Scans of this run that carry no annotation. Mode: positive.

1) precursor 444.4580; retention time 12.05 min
peak 111.1111 / 4
peak 121.1071 / 4
peak 124.1180 / 4
peak 149.1288 / 5
peak 165.1480 / 5
peak 197.0872 / 5
peak 258.0840 / 5
peak 264.1580 / 5
peak 279.0969 / 5
peak 303.1950 / 5
peak 303.2815 / 5
peak 309.1215 / 5
peak 321.2821 / 4
peak 385.3111 / 5
peak 422.8448 / 5
peak 431.1376 / 5
peak 442.4022 / 11
peak 444.4554 / 100

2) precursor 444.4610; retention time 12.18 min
peak 124.0881 / 13
peak 125.0576 / 12
peak 131.0837 / 13
peak 142.1665 / 12
peak 161.1430 / 9
peak 229.1070 / 9
peak 237.2352 / 8
peak 254.2826 / 10
peak 263.2371 / 8
peak 323.2903 / 12
peak 324.3670 / 10
peak 352.3993 / 12
peak 377.2644 / 10
peak 387.0957 / 8
peak 399.8746 / 8
peak 403.3283 / 9
peak 442.2946 / 8
peak 444.4580 / 100

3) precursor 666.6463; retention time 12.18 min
peak 154.1034 / 9
peak 167.1813 / 8
peak 252.2699 / 18
peak 253.2679 / 13
peak 264.2692 / 100
peak 265.2771 / 14
peak 266.2801 / 8
peak 282.2887 / 19
peak 283.2786 / 12
peak 289.1355 / 9
peak 292.2535 / 9
peak 311.2988 / 8
peak 494.5813 / 9
peak 511.5733 / 10
peak 630.6277 / 10
peak 650.6727 / 9
peak 663.7539 / 9
peak 664.6501 / 10

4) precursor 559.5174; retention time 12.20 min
peak 205.1133 / 7
peak 218.0917 / 8
peak 280.2685 / 7
peak 282.2849 / 25
peak 307.3164 / 7
peak 308.3008 / 16
peak 325.3232 / 7
peak 337.1960 / 10
peak 397.1990 / 9
peak 431.2642 / 10
peak 512.3792 / 8
peak 518.5077 / 8
peak 544.5496 / 7
peak 554.3435 / 7
peak 556.5885 / 10
peak 557.5848 / 21
peak 557.6807 / 8
peak 559.5203 / 100

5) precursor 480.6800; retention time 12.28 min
peak 126.1367 / 26
peak 181.1348 / 25
peak 184.2167 / 21
peak 187.2103 / 38
peak 197.2396 / 17
peak 279.2519 / 16
peak 342.2224 / 24
peak 367.2836 / 17
peak 385.3697 / 21
peak 402.3337 / 28
peak 421.4040 / 19
peak 424.4867 / 17
peak 433.3676 / 18
peak 437.4578 / 23
peak 439.4601 / 18
peak 461.8556 / 24
peak 465.6566 / 21
peak 480.6758 / 100

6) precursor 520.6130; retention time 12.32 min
peak 95.0890 / 72
peak 133.1139 / 47
peak 212.2483 / 40
peak 228.2368 / 38
peak 254.2927 / 35
peak 264.2791 / 40
peak 270.3271 / 35
peak 282.3335 / 55
peak 284.3174 / 64
peak 309.1909 / 37
peak 321.2248 / 36
peak 350.3735 / 36
peak 422.0426 / 37
peak 424.4063 / 38
peak 436.5082 / 48
peak 506.5399 / 38
peak 518.5424 / 51
peak 520.6119 / 100

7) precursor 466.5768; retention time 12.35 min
peak 98.1120 / 73
peak 116.0930 / 90
peak 116.1230 / 76
peak 145.1328 / 61
peak 171.1625 / 59
peak 199.1444 / 100
peak 205.0706 / 59
peak 215.2547 / 61
peak 242.2798 / 100
peak 243.2931 / 71
peak 268.3358 / 62
peak 271.1862 / 68
peak 329.2242 / 75
peak 363.3129 / 73
peak 367.4167 / 67
peak 375.3197 / 61
peak 433.4754 / 65
peak 464.5454 / 71

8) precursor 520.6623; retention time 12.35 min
peak 109.1136 / 24
peak 124.1047 / 19
peak 142.1546 / 17
peak 149.1622 / 21
peak 172.0375 / 21
peak 181.1854 / 18
peak 236.2767 / 17
peak 252.1903 / 18
peak 256.3040 / 39
peak 282.3551 / 29
peak 285.3481 / 18
peak 286.3539 / 33
peak 291.2855 / 19
peak 308.2800 / 19
peak 315.2367 / 17
peak 361.3906 / 17
peak 518.6546 / 17
peak 520.6669 / 100

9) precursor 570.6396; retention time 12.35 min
peak 124.1068 / 28
peak 248.7359 / 10
peak 261.3031 / 12
peak 265.3054 / 14
peak 266.3153 / 14
peak 282.3333 / 11
peak 283.3053 / 27
peak 310.3637 / 15
peak 311.3432 / 100
peak 311.3885 / 10
peak 313.3568 / 13
peak 321.1621 / 11
peak 324.3907 / 10
peak 341.2018 / 13
peak 379.3318 / 13
peak 510.5872 / 10
peak 549.6501 / 12
peak 567.5663 / 12

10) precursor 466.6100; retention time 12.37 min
peak 124.1142 / 71
peak 135.0396 / 79
peak 167.1449 / 82
peak 195.0377 / 71
peak 215.2682 / 70
peak 228.2814 / 100
peak 287.1530 / 82
peak 330.2860 / 79
peak 348.0411 / 76
peak 365.2422 / 89
peak 375.3874 / 92
peak 381.2455 / 73
peak 390.9288 / 77
peak 414.7064 / 71
peak 419.3711 / 70
peak 447.4317 / 70
peak 463.5688 / 92
peak 464.3464 / 82

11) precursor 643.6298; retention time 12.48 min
peak 95.0989 / 14
peak 109.1136 / 17
peak 133.1071 / 15
peak 134.0951 / 15
peak 140.1071 / 16
peak 147.1417 / 17
peak 177.1446 / 17
peak 237.2983 / 14
peak 282.3237 / 14
peak 294.9816 / 16
peak 305.3723 / 15
peak 397.3864 / 14
peak 402.2118 / 16
peak 586.6248 / 14
peak 587.6310 / 24
peak 587.7307 / 16
peak 596.6851 / 14
peak 643.6274 / 100

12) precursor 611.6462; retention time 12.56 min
peak 104.1238 / 15
peak 109.1176 / 12
peak 126.1099 / 12
peak 149.1304 / 15
peak 166.1309 / 17
peak 176.0998 / 13
peak 265.3261 / 14
peak 266.3267 / 15
peak 268.3191 / 15
peak 282.3521 / 12
peak 284.9851 / 15
peak 302.3640 / 13
peak 341.3702 / 14
peak 362.3770 / 15
peak 508.5804 / 14
peak 520.6615 / 12
peak 592.6172 / 13
peak 611.6534 / 100

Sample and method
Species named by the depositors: Pseudomonas aeruginosa group
Instrument: maXis
Study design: Sputum samples from people with cystic fibrosis, healthy controls and a control group were grown in artificial media mimicking the CF lung at different pH values. The design tests how medium pH affects the metabolome of the resulting cultures. Raw sputum samples are also included.
Sample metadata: health: cystic fibrosis; setting: pH 7; material: sputum culture in artificial CF medium
Title: WinCF pH Experiments
MassIVE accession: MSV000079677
